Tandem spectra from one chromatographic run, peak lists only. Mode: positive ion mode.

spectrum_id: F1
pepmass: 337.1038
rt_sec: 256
masses: [135.082,179.109,184.132,185.097,207.134,215.143,272.202,301.210,318.195,335.188]
heights: [63,64,71,100,60,63,58,55,81,90]

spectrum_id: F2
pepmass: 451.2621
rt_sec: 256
masses: [225.118,227.129,233.083,239.139,245.140,415.229,416.234,433.259,449.252,451.262]
heights: [13,29,17,12,66,43,22,13,80,100]

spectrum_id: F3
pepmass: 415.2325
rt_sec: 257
masses: [97.109,125.097,167.071,189.105,190.122,209.164,377.237,397.219,413.267,415.239]
heights: [10,20,10,9,11,8,8,8,10,100]

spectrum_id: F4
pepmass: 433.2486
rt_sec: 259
masses: [189.105,227.091,227.127,245.141,246.136,317.170,397.231,415.234,416.237,433.254]
heights: [15,15,47,74,13,15,14,31,15,100]

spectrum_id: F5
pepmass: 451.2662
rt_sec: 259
masses: [99.085,233.053,237.132,238.159,239.125,415.235,417.247,449.240,449.280,451.265]
heights: [12,12,15,13,13,15,18,40,45,100]

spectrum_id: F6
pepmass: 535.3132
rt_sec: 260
masses: [133.088,175.114,239.164,251.121,291.156,394.173,516.302,517.319,533.306,535.314]
heights: [11,8,7,10,8,8,8,9,20,100]

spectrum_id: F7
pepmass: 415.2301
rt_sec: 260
masses: [97.067,127.116,167.072,171.117,181.084,189.119,191.099,228.130,397.256,413.249]
heights: [64,69,100,96,78,89,88,69,75,93]

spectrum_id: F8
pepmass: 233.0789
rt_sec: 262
masses: [177.922,178.223,192.134,233.075]
heights: [3,2,3,100]

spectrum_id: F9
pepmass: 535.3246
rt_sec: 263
masses: [209.155,251.134,309.198,325.114,326.113,483.346,533.276,533.320,533.343,535.319]
heights: [18,24,18,23,20,21,28,30,37,100]

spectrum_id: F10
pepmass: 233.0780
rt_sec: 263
masses: [141.086,171.117,233.081]
heights: [5,16,100]

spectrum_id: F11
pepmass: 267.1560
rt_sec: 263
masses: [85.105,99.080,136.122,165.128,183.098,223.133,249.159,250.077,251.163,267.160]
heights: [18,15,16,12,14,11,13,14,13,100]

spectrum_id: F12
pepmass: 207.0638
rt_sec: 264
masses: [109.105,125.985,127.077,147.112,148.054,151.073,188.091,189.046,204.968,207.067]
heights: [14,15,14,14,16,3,12,14,12,100]

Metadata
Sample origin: Homo sapiens
Mass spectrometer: maXis
Preparation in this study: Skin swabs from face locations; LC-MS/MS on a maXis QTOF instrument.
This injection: material: facial skin swab; time: day 1, 0 hours after first use; treatment: Colgate facial cleanser
Dataset: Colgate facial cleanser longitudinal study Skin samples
